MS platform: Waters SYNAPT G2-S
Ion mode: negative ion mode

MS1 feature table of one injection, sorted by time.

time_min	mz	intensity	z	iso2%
11.38	844.548	1.1e3	1	-
11.38	724.496	1.0e3	-	-
11.38	830.509	1.0e3	-	-
11.38	644.391	9.4e2	-	-
11.38	562.350	9.4e2	-	-
11.38	788.519	9.4e2	-	-
11.38	875.580	9.3e2	-	-
11.38	826.488	9.0e2	-	-
11.38	800.588	8.3e2	-	-
11.38	577.298	8.2e2	-	-
11.38	803.521	8.1e2	-	-
11.38	730.564	7.9e2	-	-
11.38	297.243	7.7e2	-	-
11.38	566.344	7.4e2	-	-
11.38	776.517	6.8e2	-	-
11.38	899.581	6.5e2	-	-
11.38	808.475	6.5e2	-	-
11.38	762.540	6.0e2	-	-
11.38	686.402	5.9e2	-	-
11.38	862.531	5.8e2	-	-
11.38	809.553	5.6e2	-	-
11.38	839.480	5.4e2	-	-
11.38	321.211	5.2e2	-	-
11.38	479.350	4.3e2	-	-
11.38	616.360	4.1e2	-	-
11.39	762.506	2.7e3	1	-
11.39	794.505	1.9e3	-	-
11.39	820.514	1.8e3	-	-
11.39	467.321	1.6e3	-	-
11.39	682.589	1.3e3	-	-
11.39	784.513	1.3e3	-	-
11.39	562.244	1.2e3	-	-
11.39	850.562	1.1e3	-	-
11.39	806.498	1.1e3	-	-
11.39	902.553	7.3e2	-	-
11.39	768.483	6.6e2	-	-
11.39	810.563	6.2e2	-	-
11.39	852.501	5.6e2	-	-
11.39	870.545	5.5e2	-	-
11.39	859.486	5.0e2	-	-
11.39	928.589	4.5e2	-	-
11.39	821.502	4.3e2	-	-
11.39	870.432	4.2e2	-	-
11.39	849.532	4.1e2	-	-
11.41	832.501	9.4e2	-	-
11.41	816.447	8.4e2	-	-
11.41	733.503	7.4e2	-	-
11.41	810.529	5.5e2	-	-
11.41	535.304	4.5e2	-	-
11.41	875.554	3.9e2	-	-
11.43	267.115	1.9e3	-	-
11.43	849.461	1.1e3	-	-
11.43	898.574	7.9e2	-	-
11.43	832.525	7.9e2	-	-
11.43	844.512	7.5e2	-	-
11.43	780.519	4.2e2	-	-
11.43	744.482	4.1e2	-	-
11.45	799.585	1.3e3	-	-
11.45	828.471	8.4e2	-	-
11.45	784.473	6.0e2	-	-
11.45	827.491	5.8e2	-	-
11.46	638.571	8.9e2	-	-
11.46	700.417	7.5e2	-	-
11.46	904.584	4.4e2	-	-
11.48	869.484	5.6e2	1	-
11.48	845.545	5.3e2	-	-
11.48	337.205	3.7e2	-	-
11.50	466.307	3.6e3	-	-
11.50	828.500	1.5e3	-	-
11.50	555.384	1.3e3	-	-
11.50	703.543	1.3e3	-	-
11.50	795.510	1.2e3	-	-
11.50	852.486	1.2e3	-	-
11.50	827.474	1.2e3	-	-
11.50	809.516	1.2e3	-	-
11.50	878.496	1.1e3	-	-
11.50	872.522	8.4e2	-	-
11.50	846.506	8.2e2	1	-
11.50	736.524	8.1e2	-	-
11.50	556.387	8.0e2	-	-
11.50	670.589	6.8e2	-	-
11.50	865.517	6.4e2	-	-
11.50	786.488	6.2e2	1	-
11.50	820.527	6.0e2	-	-
11.50	814.521	5.7e2	-	-
11.50	494.325	5.5e2	-	-
11.50	819.485	5.5e2	-	-
11.50	768.444	5.1e2	-	-
11.50	684.593	5.1e2	-	-
11.50	773.581	4.7e2	-	-
11.50	876.584	4.6e2	-	-
11.50	798.439	4.4e2	-	-
11.50	702.432	4.1e2	-	-
11.51	769.555	3.8e3	-	-
11.51	794.566	3.1e3	1	-
11.51	770.507	2.9e3	-	-
11.51	753.560	2.3e3	1	-
11.51	463.288	1.5e3	-	-
11.51	536.370	1.3e3	1	-
11.51	698.510	1.2e3	-	-
11.51	761.530	1.1e3	-	-
11.51	830.519	1.0e3	-	-
11.51	479.296	1.0e3	-	-
11.51	780.584	9.0e2	-	-
11.51	874.576	8.9e2	-	-
11.51	680.618	8.8e2	-	-
11.51	831.507	8.7e2	-	-
11.51	447.288	7.7e2	-	-
11.51	628.542	7.7e2	-	-
11.51	807.513	7.6e2	-	-
11.51	502.290	7.3e2	-	-
11.51	804.524	7.2e2	-	-
11.51	818.525	7.0e2	-	-
11.51	554.478	6.7e2	-	-
11.51	814.439	6.4e2	-	-
11.51	798.526	6.3e2	-	-
11.51	854.511	6.1e2	1	71
11.51	686.399	5.6e2	-	-
11.51	782.535	5.4e2	-	-
11.51	478.329	5.1e2	-	-
11.51	863.511	5.0e2	-	-
11.51	467.296	4.9e2	-	-
11.51	872.496	4.9e2	-	-
11.51	730.537	4.8e2	-	-
11.51	838.526	4.8e2	-	-
11.51	830.483	4.7e2	-	-
11.51	639.574	4.6e2	-	-
11.51	806.512	4.3e2	-	-
11.51	436.283	4.2e2	-	-
11.51	632.355	4.1e2	-	-
11.51	857.602	4.1e2	-	-
11.51	811.496	4.0e2	-	-
11.51	801.555	3.8e2	-	-
11.51	529.311	3.8e2	-	-
11.51	844.533	3.8e2	-	-
11.51	812.536	3.8e2	-	-
11.53	848.548	6.9e2	-	-
11.53	760.529	6.7e2	-	-
11.53	818.561	5.7e2	-	-
11.56	821.538	5.3e2	-	-
11.58	868.507	1.2e3	1	66
11.58	824.451	9.5e2	-	-
11.58	886.499	4.8e2	-	-
11.58	562.351	4.1e2	-	-
11.58	873.497	3.9e2	-	-
11.59	566.254	1.5e3	1	-
11.59	862.510	8.1e2	-	-
11.61	852.468	4.4e2	-	-
11.61	763.488	4.0e2	-	-
11.63	838.433	5.1e2	-	-
11.63	849.548	3.9e2	-	-
11.65	840.463	5.2e2	-	-
11.65	868.454	4.2e2	-	-
11.66	808.519	9.6e2	-	-
11.66	788.520	4.5e2	-	-
11.66	646.408	3.8e2	-	-
11.68	299.258	1.5e3	-	-
11.68	570.464	8.7e2	-	-
11.68	881.510	8.1e2	-	-
11.70	267.233	1.5e3	-	-
11.70	775.529	6.0e2	-	-
11.70	725.535	5.1e2	-	-
11.70	534.486	5.0e2	-	-
11.70	810.501	4.9e2	-	-
11.71	580.494	1.4e3	1	-
11.71	874.475	6.3e2	-	-
11.71	827.465	6.2e2	-	-
11.71	830.503	4.7e2	-	-
11.71	737.532	3.9e2	-	-
11.74	801.450	8.9e2	-	-
11.74	464.290	6.3e2	-	-
11.74	879.498	4.4e2	-	-
11.74	694.628	4.0e2	-	-
11.74	529.307	3.8e2	-	-
11.76	494.325	1.1e3	-	-
11.76	829.565	4.6e2	-	-
11.78	724.498	6.3e2	-	-
11.79	535.399	1.8e3	1	-
11.79	892.475	6.1e2	-	-
11.79	427.285	5.9e2	-	-
11.79	492.343	4.1e2	-	-
11.79	829.479	4.1e2	-	-
11.81	776.525	4.6e2	-	-
11.83	864.452	5.9e2	-	-
11.83	805.560	4.1e2	-	-
11.85	797.519	4.9e2	-	-
11.86	806.508	4.6e2	-	-
11.86	881.520	4.4e2	-	-
11.88	827.561	7.3e2	-	-
11.88	753.551	5.8e2	-	-
11.93	826.481	1.0e3	-	-
11.93	804.515	5.5e2	1	-
11.93	856.513	4.6e2	-	-
11.94	773.529	3.0e3	-	-
11.94	728.521	1.4e3	1	-
11.94	397.368	1.4e3	-	-
11.94	736.524	9.5e2	-	-
11.94	502.290	9.1e2	-	-
11.94	780.567	7.8e2	-	-
11.94	844.545	7.5e2	-	-
11.94	772.581	7.0e2	-	-
11.94	821.524	6.9e2	-	-
11.94	755.575	6.8e2	-	-
11.94	810.489	6.7e2	-	-
11.94	868.508	6.5e2	-	-
11.94	832.507	6.0e2	-	-
11.94	485.312	5.4e2	-	-
11.94	423.286	5.3e2	-	-
11.94	756.551	5.1e2	-	-
11.94	816.453	4.8e2	-	-
11.94	849.539	4.4e2	-	-
11.94	688.490	4.4e2	-	-
11.94	725.513	4.2e2	-	-
11.94	692.615	4.1e2	-	-
11.94	784.542	3.9e2	-	-
11.96	746.557	1.8e3	1	-
11.96	666.601	1.3e3	1	-
11.96	680.617	1.3e3	1	-
11.96	805.597	9.9e2	-	-
11.96	421.271	8.7e2	-	-
11.96	797.529	8.6e2	-	-
11.96	782.495	8.5e2	-	-
11.96	789.502	7.8e2	-	-
11.96	694.632	7.1e2	-	-
11.96	802.476	6.4e2	-	-
11.96	699.514	6.2e2	-	-
11.96	788.507	5.6e2	-	-
11.96	394.331	5.3e2	-	-
11.96	824.465	5.1e2	1	-
11.96	783.515	5.1e2	-	-
11.96	838.531	5.0e2	-	-
11.96	853.503	4.6e2	-	-
11.96	856.529	4.6e2	-	-
11.96	730.536	4.5e2	-	-
11.96	831.519	4.3e2	-	-
11.96	670.587	4.3e2	-	-
11.96	682.628	4.2e2	-	-
11.96	820.585	4.1e2	-	-
11.96	668.615	4.1e2	-	-
11.96	466.326	4.0e2	-	-
11.96	168.989	3.8e2	-	-
11.96	818.580	3.7e2	-	-
11.98	439.285	1.1e3	1	-
11.98	852.482	1.0e3	-	-
11.98	806.585	7.8e2	-	-
11.98	869.527	6.7e2	-	-
11.98	827.464	6.7e2	-	-
11.98	824.450	6.0e2	-	-
11.98	736.533	5.4e2	-	-
11.99	715.490	7.9e2	-	-
11.99	527.294	6.0e2	-	-
11.99	754.534	5.0e2	-	-
12.01	357.279	3.0e3	-	-
12.01	745.498	1.7e3	-	-
12.01	819.516	1.1e3	-	-
12.01	730.563	9.4e2	-	-
12.01	639.494	8.4e2	-	-
12.01	786.487	6.4e2	-	-
12.01	890.465	6.0e2	-	-
12.01	875.467	5.5e2	-	-
12.01	606.374	5.4e2	-	-
12.01	952.587	4.8e2	-	-
12.01	297.243	4.6e2	-	-
12.01	816.544	4.6e2	-	-
12.01	870.487	4.5e2	-	-
12.01	118.927	4.5e2	-	-
12.03	331.263	1.4e3	-	-
12.03	846.518	5.8e2	-	-
12.03	879.505	4.6e2	-	-
12.03	822.448	4.5e2	-	-
12.05	806.492	3.8e2	-	-
12.06	794.511	6.4e2	-	-
12.06	870.532	6.0e2	-	-
12.06	142.924	5.5e2	-	-
12.08	860.543	5.7e2	-	-
12.11	307.263	2.1e3	-	-
12.11	808.511	1.6e3	1	-
12.11	828.498	1.3e3	1	-
12.11	840.467	8.2e2	-	-
12.11	480.306	7.4e2	-	-
12.11	827.471	7.3e2	-	-
12.11	872.528	7.3e2	-	-
12.11	327.232	6.4e2	-	-
12.11	844.563	5.9e2	1	-
12.11	816.446	4.8e2	-	-
12.11	840.438	4.3e2	-	-
12.11	894.485	4.1e2	-	-
12.13	526.291	3.4e3	1	-
12.13	283.264	3.2e3	1	-
12.13	369.336	2.9e3	1	-
12.13	528.307	2.9e3	1	13
12.13	817.499	2.3e3	1	-
12.13	371.279	2.1e3	-	-
12.13	303.232	1.8e3	1	-
12.13	762.505	1.8e3	1	-
12.13	874.576	1.4e3	1	42
12.13	858.518	1.2e3	-	-
12.13	833.516	1.2e3	-	-
12.13	842.669	1.2e3	1	-
12.13	795.568	1.1e3	-	-
12.13	564.401	1.1e3	1	-
12.13	846.505	1.0e3	-	-
12.13	888.558	9.8e2	-	-
12.13	878.646	8.7e2	-	-
12.13	848.544	8.4e2	1	-
12.13	868.491	7.3e2	1	-
12.13	821.529	7.2e2	-	-
12.13	888.671	7.1e2	1	-
12.13	852.499	6.8e2	-	-
12.13	796.505	6.5e2	-	-
12.13	800.550	5.6e2	1	-
12.13	854.506	4.9e2	-	-
12.13	818.566	4.9e2	1	58
12.13	816.509	4.7e2	-	-
12.13	703.531	4.6e2	-	-
12.13	737.494	4.5e2	-	-
12.13	588.365	4.0e2	-	-
12.13	713.492	3.8e2	-	-
12.14	716.520	3.9e3	1	-
12.14	485.272	3.6e3	1	-
12.14	498.261	3.2e3	1	-
12.14	793.555	2.7e3	-	-
12.14	714.505	2.2e3	1	-
12.14	476.277	2.1e3	1	-
12.14	770.564	2.0e3	1	-
12.14	828.484	1.5e3	1	-
12.14	698.510	1.4e3	-	-
12.14	769.500	1.3e3	-	-
12.14	857.520	1.2e3	-	-
12.14	798.531	9.6e2	1	-
12.14	898.576	9.1e2	-	-
12.14	884.535	8.6e2	-	-
12.14	504.308	8.3e2	1	-
12.14	812.502	8.0e2	-	-
12.14	832.532	7.7e2	-	-
12.14	794.500	7.3e2	-	-
12.14	777.525	6.6e2	-	-
12.14	706.478	6.3e2	1	-
12.14	908.595	6.2e2	1	-
12.14	450.261	6.1e2	-	-
12.14	922.580	5.9e2	1	-
12.14	901.542	5.5e2	-	-
12.14	848.521	5.5e2	1	-
12.14	861.547	5.4e2	-	-
12.14	758.495	5.3e2	1	100
12.14	692.463	5.1e2	-	-
12.14	732.486	4.9e2	-	-
12.14	624.201	4.9e2	1	-
12.14	506.325	4.7e2	-	-
12.14	864.466	4.7e2	-	-
12.14	337.205	4.6e2	-	-
12.14	803.583	4.5e2	-	-
12.14	841.506	4.4e2	-	-
12.14	828.584	4.4e2	-	-
12.14	634.407	4.1e2	-	-
12.14	702.431	3.9e2	-	-
12.14	880.649	3.7e2	-	-
12.16	779.575	2.5e3	1	13
12.16	656.573	1.4e3	1	44
12.16	452.277	1.2e3	1	-
12.16	802.462	1.0e3	-	-
12.16	760.525	8.6e2	1	-
12.16	831.509	7.5e2	-	-
12.16	922.575	6.9e2	1	-
12.16	674.511	6.4e2	-	-
12.16	795.513	6.1e2	-	-
12.16	814.516	6.1e2	-	-
12.16	266.151	5.7e2	-	-
12.16	752.517	5.7e2	1	-
12.16	854.517	5.4e2	-	-
12.16	309.174	5.3e2	-	-
12.16	829.505	4.7e2	-	-
12.16	803.520	4.6e2	-	-
12.16	900.586	4.5e2	-	-
12.16	857.497	4.4e2	-	-
12.16	849.564	4.0e2	-	-
12.16	888.540	3.9e2	-	-
12.16	861.532	3.9e2	-	-
12.16	782.522	3.8e2	-	-
12.18	736.489	1.1e3	-	-
12.18	789.509	6.2e2	-	-
12.18	905.665	6.1e2	1	-
12.18	868.521	5.7e2	-	-
12.18	794.526	5.7e2	1	94
12.18	578.217	5.1e2	-	-
12.18	780.515	4.9e2	-	-
12.18	806.598	4.5e2	-	-
12.18	855.499	4.2e2	-	-
12.18	823.443	4.2e2	-	-
12.18	810.518	3.8e2	-	-
12.18	879.645	3.7e2	-	-
12.19	712.490	9.5e2	-	-
12.19	802.576	8.9e2	-	-
12.19	833.504	6.4e2	-	-
12.19	800.597	5.5e2	-	-
12.19	852.472	5.0e2	-	-
12.19	295.157	3.7e2	-	-
12.21	826.462	1.0e3	-	-
12.21	828.510	4.3e2	-	-
12.25	826.486	5.3e2	1	-
